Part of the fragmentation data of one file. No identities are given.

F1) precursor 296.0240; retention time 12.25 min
215.049,9999;214.042,7973;250.018,5307;278.013,2876;296.024,1650
